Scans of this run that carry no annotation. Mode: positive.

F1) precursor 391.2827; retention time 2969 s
148.9995 = 999
159.1025 = 212
167.0305 = 175
261.2287 = 384
269.2826 = 527
279.1873 = 418
320.7680 = 115
335.0452 = 385
345.2584 = 195
355.2650 = 389
373.3548 = 722

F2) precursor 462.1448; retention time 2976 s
96.8574 = 46
105.9962 = 38
149.0444 = 307
150.0441 = 62
197.0188 = 127
200.8434 = 48
224.0671 = 45
226.0420 = 57
246.1832 = 42
290.1029 = 38
300.0422 = 41
320.2052 = 43
325.9801 = 43
341.0171 = 306
342.0177 = 624
359.0284 = 342
360.0276 = 999
415.1609 = 41
430.0871 = 362

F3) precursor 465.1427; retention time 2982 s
95.0849 = 57
108.8864 = 44
109.9273 = 57
129.9766 = 44
137.1302 = 63
149.0450 = 276
150.0434 = 108
194.8607 = 60
209.8932 = 53
215.8324 = 61
241.0310 = 59
324.9693 = 86
330.7191 = 54
342.0161 = 153
343.0150 = 244
344.0145 = 600
360.0264 = 205
361.0247 = 349
362.0255 = 999
432.0870 = 316
447.4182 = 73

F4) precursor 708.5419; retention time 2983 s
183.9978 = 999
184.9926 = 339
186.0092 = 133

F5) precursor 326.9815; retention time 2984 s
310.9629 = 9
311.9596 = 7
326.9837 = 999

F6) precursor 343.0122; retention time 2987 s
117.0898 = 15
285.7644 = 23
325.1526 = 34
326.0575 = 113
326.9612 = 444
328.0305 = 29
343.0077 = 999

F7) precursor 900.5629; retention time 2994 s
283.2603 = 73
528.4349 = 56
615.4602 = 44
627.5229 = 43
715.4917 = 999
716.7556 = 51
802.5020 = 141
803.7651 = 39
813.4163 = 73
828.5557 = 128
831.6984 = 63
855.7880 = 57
881.8839 = 146

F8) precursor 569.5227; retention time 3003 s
128.8773 = 152
206.0809 = 705
271.1245 = 166
341.2090 = 204
345.1454 = 272
479.8818 = 372
523.8472 = 710
537.2518 = 320
547.1469 = 181
551.3983 = 945
552.5709 = 999
561.1577 = 338

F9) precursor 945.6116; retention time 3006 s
339.2501 = 45
345.2253 = 31
424.4549 = 37
447.2803 = 44
462.3542 = 49
466.2861 = 53
499.4055 = 35
504.2788 = 47
525.4014 = 59
561.7637 = 50
627.6636 = 31
640.2106 = 31
648.4885 = 48
703.4766 = 43
707.5110 = 83
759.6370 = 76
760.4579 = 999
761.5629 = 82
847.8276 = 57
858.3676 = 260
913.7206 = 110
927.7605 = 152

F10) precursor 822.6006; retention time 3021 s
183.9945 = 999
198.9630 = 40
627.5853 = 337
704.5684 = 38
737.8136 = 69
766.4661 = 56
804.6062 = 76

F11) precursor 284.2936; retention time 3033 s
116.1213 = 44
150.1558 = 61
153.1512 = 40
178.0953 = 47
182.0191 = 36
199.2158 = 37
226.1010 = 48
248.3120 = 173
249.2909 = 407
266.2467 = 498
267.2968 = 999

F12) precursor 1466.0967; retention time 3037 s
732.6865 = 999
733.5844 = 983
734.5529 = 158
746.5826 = 135
747.5690 = 154
915.6199 = 49
916.6162 = 76
1406.0662 = 45

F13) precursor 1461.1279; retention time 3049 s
528.5093 = 38
729.6216 = 524
732.5146 = 621
733.1185 = 44
746.5791 = 56
912.7372 = 32
915.7360 = 999
1109.2982 = 46

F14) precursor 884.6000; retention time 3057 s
183.9677 = 999
184.9952 = 308
186.0500 = 40
234.8756 = 59
262.0851 = 146
442.2814 = 39
552.4362 = 56
555.3334 = 49
569.4438 = 43
573.6263 = 35
628.6478 = 32
677.7928 = 33
699.6654 = 577
786.7802 = 63
797.5748 = 96
801.4379 = 44
866.5730 = 61
867.5712 = 38
868.5430 = 79

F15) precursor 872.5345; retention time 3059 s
120.9659 = 191
124.0366 = 71
222.0133 = 999
651.5334 = 98
673.5151 = 218

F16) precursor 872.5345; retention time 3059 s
221.9631 = 814
651.5840 = 158
673.5536 = 819
771.5052 = 999

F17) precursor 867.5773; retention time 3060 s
661.6960 = 31
685.4788 = 999
686.4586 = 52
809.3721 = 164
836.7803 = 45

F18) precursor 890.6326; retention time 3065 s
237.9554 = 46
242.1030 = 288
268.3156 = 37
623.6813 = 51
628.7622 = 36
629.7322 = 55
650.8319 = 36
671.6270 = 579
672.4967 = 45
691.7223 = 66
703.8361 = 49
705.5830 = 170
707.4962 = 999
718.6036 = 38
754.6183 = 61
787.2529 = 72
789.5001 = 99
800.2886 = 38
831.3420 = 447
832.7211 = 129
847.5579 = 37
872.6647 = 221

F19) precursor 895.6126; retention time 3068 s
243.9947 = 45
568.2708 = 34
613.6606 = 42
635.4048 = 54
651.6281 = 619
652.8365 = 35
711.4283 = 115
712.3984 = 617
713.4766 = 999
714.4906 = 50
771.9645 = 50
809.6639 = 95
836.6187 = 96
837.4139 = 147
895.6027 = 224

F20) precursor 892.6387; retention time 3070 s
385.1387 = 48
521.2287 = 35
564.4003 = 84
608.2976 = 44
651.5842 = 76
674.3293 = 39
707.4595 = 155
709.4244 = 164
751.6255 = 30
794.9460 = 32
805.5759 = 64
832.5425 = 50
833.5583 = 380
834.6305 = 999
874.6682 = 60
875.6400 = 42

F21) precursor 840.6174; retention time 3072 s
183.9682 = 58
217.9564 = 125
452.3905 = 64
454.5294 = 63
553.4327 = 64
554.7615 = 91
594.5124 = 53
601.6227 = 70
625.7583 = 67
627.5415 = 72
653.6342 = 400
654.6606 = 90
655.5309 = 827
657.5414 = 396
666.5586 = 109
699.6073 = 113
743.7145 = 73
780.3353 = 130
781.4565 = 999
782.5623 = 222
812.6097 = 48
822.7322 = 53

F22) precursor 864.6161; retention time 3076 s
212.1797 = 577
537.4539 = 999
545.0370 = 246
551.4527 = 431
776.7557 = 249
804.5883 = 634
807.5607 = 886
847.0455 = 798

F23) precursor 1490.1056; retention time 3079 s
732.5675 = 912
746.5764 = 141
758.6033 = 999
772.5961 = 164
915.6797 = 58
941.6925 = 55
1431.1527 = 42

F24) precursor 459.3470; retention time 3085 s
206.1176 = 157
376.3591 = 266
407.4022 = 125
442.3758 = 999
443.3224 = 68

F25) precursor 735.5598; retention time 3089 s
124.9995 = 57
184.0729 = 999
185.0766 = 318
186.0772 = 215

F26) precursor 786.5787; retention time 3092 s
124.9996 = 33
184.0730 = 999
185.0767 = 404
186.0774 = 417
187.0807 = 98

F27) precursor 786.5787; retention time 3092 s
184.0303 = 999
185.1159 = 836
186.0076 = 640
187.1660 = 191
221.0717 = 34
497.5125 = 52
548.4514 = 87
649.6865 = 35
670.1790 = 50
773.4639 = 79

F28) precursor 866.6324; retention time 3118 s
184.0373 = 273
268.0282 = 50
343.4046 = 44
402.4154 = 81
467.4845 = 57
482.3690 = 163
488.3965 = 62
496.2851 = 78
517.4265 = 37
565.1377 = 37
583.4761 = 51
623.5463 = 53
681.5547 = 53
683.4698 = 999
725.7437 = 77
739.7277 = 79
807.4319 = 534
809.0212 = 46
823.5778 = 128
830.3340 = 143
838.5994 = 38
849.5701 = 42

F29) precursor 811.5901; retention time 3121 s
124.9997 = 34
184.0731 = 999
185.0767 = 301
186.0775 = 215

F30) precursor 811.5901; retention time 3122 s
184.0243 = 999
184.9845 = 362
186.0624 = 244
713.5238 = 115
811.5822 = 57

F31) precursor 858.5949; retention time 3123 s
184.0420 = 999
207.9789 = 70
651.7631 = 56
673.7017 = 276
760.6357 = 39
771.6519 = 125

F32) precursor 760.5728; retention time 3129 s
183.9510 = 999
185.0851 = 180
186.1138 = 145
303.1257 = 31
377.9565 = 33
504.1605 = 32
525.2839 = 36
758.6621 = 45

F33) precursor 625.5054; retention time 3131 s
141.0118 = 92
143.0441 = 106
145.0366 = 122
157.0627 = 94
159.0643 = 123
161.1365 = 91
169.1569 = 112
171.0713 = 122
172.0650 = 93
173.1143 = 120
183.0679 = 117
184.0878 = 89
185.1130 = 118
199.1191 = 102
201.0987 = 119
211.1053 = 112
239.1560 = 191
240.1858 = 160
313.2661 = 779
314.2522 = 999
315.2777 = 357
368.2671 = 169

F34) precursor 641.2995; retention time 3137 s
267.1882 = 580
283.3423 = 151
284.2823 = 30
340.0417 = 235
355.3948 = 122
624.1467 = 999

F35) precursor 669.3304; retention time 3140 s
225.0161 = 86
235.0530 = 253
240.0980 = 213
249.0367 = 398
283.3094 = 999
311.2085 = 117
328.1186 = 215
334.1439 = 331
341.3343 = 65
347.1151 = 334
348.2389 = 113
363.4232 = 174
401.3470 = 193
405.2338 = 167
424.4216 = 126
433.1184 = 360
545.8249 = 343
552.4084 = 337
555.4200 = 364
613.2960 = 81
624.5719 = 110
651.7755 = 593

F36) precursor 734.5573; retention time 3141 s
184.0246 = 999
185.0384 = 303
468.3415 = 45
477.3385 = 40
646.4537 = 33

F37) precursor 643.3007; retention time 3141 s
267.2262 = 340
268.2078 = 115
269.1973 = 112
339.9619 = 64
341.0064 = 50
341.9828 = 135
626.1705 = 999
626.8900 = 35

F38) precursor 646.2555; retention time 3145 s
92.0556 = 57
94.1024 = 55
230.1499 = 58
243.0473 = 57
286.0363 = 61
292.7927 = 59
366.3201 = 52
646.2571 = 999

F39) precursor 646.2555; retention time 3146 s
231.0880 = 244
282.9400 = 111
380.6516 = 95
419.3253 = 108
614.2783 = 62
615.5428 = 319
627.6432 = 999
628.7327 = 349

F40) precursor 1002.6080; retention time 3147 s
268.2358 = 318
283.0059 = 226
292.9511 = 484
335.9846 = 208
348.2355 = 292
369.0176 = 323
375.1228 = 675
376.2469 = 431
388.1835 = 395
392.2397 = 227
394.2234 = 189
651.6504 = 273
691.3802 = 838
827.4047 = 935
832.6930 = 610
855.6283 = 804
902.6873 = 780
919.4818 = 590
947.7489 = 999
957.6613 = 265
969.7800 = 525
983.8431 = 965

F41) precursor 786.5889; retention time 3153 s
183.9861 = 999
184.9760 = 324
186.0231 = 133
645.5386 = 263
663.4742 = 34
743.5807 = 391

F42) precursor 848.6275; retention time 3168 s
184.0730 = 999
185.0759 = 77
189.9269 = 62
241.8872 = 52
305.9819 = 58
395.1316 = 147
471.8573 = 56
598.0380 = 70
649.4957 = 72
707.4005 = 735

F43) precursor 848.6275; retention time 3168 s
341.3104 = 611
390.4678 = 66
464.4720 = 101
536.3545 = 117
607.7714 = 208
623.6001 = 478
665.5454 = 320
707.6246 = 230
734.5127 = 187
745.6215 = 100
750.4437 = 264
769.6425 = 182
774.6036 = 99
786.7738 = 143
805.4893 = 93
812.9193 = 73
830.6534 = 999

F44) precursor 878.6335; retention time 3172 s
183.9816 = 162
312.0765 = 169
420.1904 = 147
506.4329 = 219
574.7175 = 151
580.6796 = 176
595.3796 = 201
605.7249 = 215
627.5516 = 178
631.2830 = 392
644.0768 = 401
651.6169 = 981
675.4281 = 263
686.5404 = 145
693.5387 = 278
729.6077 = 246
747.5619 = 331
791.8975 = 170
822.5819 = 999
832.5531 = 258
835.7185 = 277
860.6951 = 243

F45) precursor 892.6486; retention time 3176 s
521.2479 = 100
539.4368 = 45
564.1558 = 78
674.4712 = 52
685.3956 = 30
707.5120 = 75
709.4659 = 999
710.5934 = 46
754.6101 = 53
762.7622 = 53
794.6327 = 56
833.4495 = 766
836.5327 = 52
847.7126 = 101
848.7976 = 32
874.4454 = 60

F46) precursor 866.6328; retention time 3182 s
260.1891 = 67
345.3381 = 52
385.4299 = 68
430.2535 = 219
478.4232 = 79
508.1174 = 42
528.5366 = 106
560.3043 = 122
562.3142 = 112
580.4453 = 115
608.8887 = 41
648.4241 = 124
680.7080 = 209
724.6454 = 96
725.6899 = 999
743.9594 = 47
768.6727 = 139
779.6051 = 178
784.6060 = 234
806.8052 = 199
807.5182 = 107
848.6533 = 134

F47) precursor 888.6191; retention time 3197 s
262.1171 = 53
283.0820 = 235
522.4521 = 124
564.5214 = 50
571.6854 = 47
603.6528 = 46
606.6141 = 265
608.4637 = 49
627.6508 = 138
628.6439 = 195
646.8215 = 66
651.6613 = 81
703.6272 = 385
725.7142 = 84
747.5690 = 430
765.5905 = 56
790.5884 = 108
806.6567 = 999
829.5980 = 123
830.5718 = 152
845.6260 = 307
870.6527 = 149

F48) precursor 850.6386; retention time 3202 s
184.9993 = 214
217.9905 = 999
490.8230 = 181
593.1857 = 356
625.5936 = 170
655.6040 = 489
660.7155 = 141
665.6654 = 898
677.4963 = 152
709.5228 = 168
727.4913 = 114
740.7034 = 233
752.8745 = 75
791.7435 = 487
793.7806 = 431
805.8822 = 148
832.6000 = 343
848.1489 = 196

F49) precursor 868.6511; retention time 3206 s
234.9963 = 65
335.3408 = 78
466.5710 = 63
542.3306 = 86
564.6496 = 113
596.5305 = 149
605.7298 = 134
627.6204 = 199
653.6182 = 111
683.8013 = 428
685.5964 = 145
727.6538 = 463
728.8304 = 100
743.5487 = 274
750.4587 = 206
766.3986 = 110
771.3998 = 312
785.6934 = 162
809.6873 = 999
826.6127 = 188
850.4493 = 212
851.4912 = 98

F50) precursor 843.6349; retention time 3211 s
655.8103 = 48
656.7251 = 313
657.7574 = 222
658.5924 = 999
702.5405 = 497
745.6743 = 53
755.6923 = 49
756.5348 = 32
784.7013 = 36
785.7235 = 77
825.7345 = 52

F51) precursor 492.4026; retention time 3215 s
207.0439 = 226
211.0654 = 241
253.2301 = 659
282.1881 = 244
419.1955 = 679
420.6777 = 702
437.2310 = 401
454.5581 = 915
483.8439 = 999

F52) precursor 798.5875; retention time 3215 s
183.9637 = 999
184.9417 = 272
186.0903 = 104

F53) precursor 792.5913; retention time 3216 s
183.9613 = 999
526.2305 = 40
594.6848 = 98
610.5584 = 45
612.7700 = 272
630.2258 = 69
651.5425 = 137
655.7048 = 102
694.6415 = 111
774.6174 = 56

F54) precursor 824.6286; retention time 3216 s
184.0727 = 999
185.0751 = 87
185.1568 = 47
193.9013 = 50
198.0878 = 108
205.9179 = 42
221.0670 = 53
242.0599 = 59
259.7493 = 50
299.6704 = 47
603.0020 = 46
625.5167 = 54
652.0910 = 43

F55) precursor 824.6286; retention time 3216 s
362.7318 = 160
541.4539 = 175
551.7111 = 423
603.8677 = 407
769.6382 = 243
781.0554 = 999
789.4474 = 190
791.1018 = 151
806.2408 = 601
807.7605 = 264

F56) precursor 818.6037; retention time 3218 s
184.0005 = 960
635.5609 = 130
677.5408 = 57
759.5416 = 999

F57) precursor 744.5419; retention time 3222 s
184.0861 = 999
463.2545 = 36
488.3796 = 66
564.6464 = 53
601.7738 = 226
602.4708 = 414
603.5560 = 540
607.7161 = 68
645.4937 = 167
655.5391 = 34
657.3523 = 36
684.6804 = 40
685.6259 = 97
697.7240 = 37
701.5968 = 36
725.7397 = 53
726.9962 = 188

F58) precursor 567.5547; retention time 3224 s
225.1199 = 33
247.1843 = 39
282.2476 = 53
283.1567 = 54
285.0984 = 325
311.3419 = 43
313.2967 = 52
322.3710 = 32
339.3290 = 163
382.3521 = 44
429.4547 = 34
451.4191 = 55
477.3640 = 56
495.5272 = 74
508.9890 = 182
510.6051 = 106
531.8537 = 52
537.4238 = 152
549.4925 = 999

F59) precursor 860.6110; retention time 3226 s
183.9784 = 999
207.9606 = 105
653.6167 = 112
674.4802 = 46
675.5331 = 489
693.4883 = 33
762.6132 = 175
773.5662 = 198

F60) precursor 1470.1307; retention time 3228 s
734.7749 = 945
735.6609 = 999
736.5856 = 301
748.6628 = 135
749.6394 = 167
750.6088 = 56
917.6119 = 41
918.6647 = 63
1410.1262 = 35

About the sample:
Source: Mus musculus
MS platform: LTQ Orbitrap Velos
Study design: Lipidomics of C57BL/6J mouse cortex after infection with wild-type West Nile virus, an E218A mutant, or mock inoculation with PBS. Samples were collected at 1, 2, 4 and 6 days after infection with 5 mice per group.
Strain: C57BL/6J
Material: brain cortex
Extract: MPLEx chloroform/methanol, lipid phase
Treatment: mock (PBS)
Method: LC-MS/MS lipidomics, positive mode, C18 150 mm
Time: 1 days
Study: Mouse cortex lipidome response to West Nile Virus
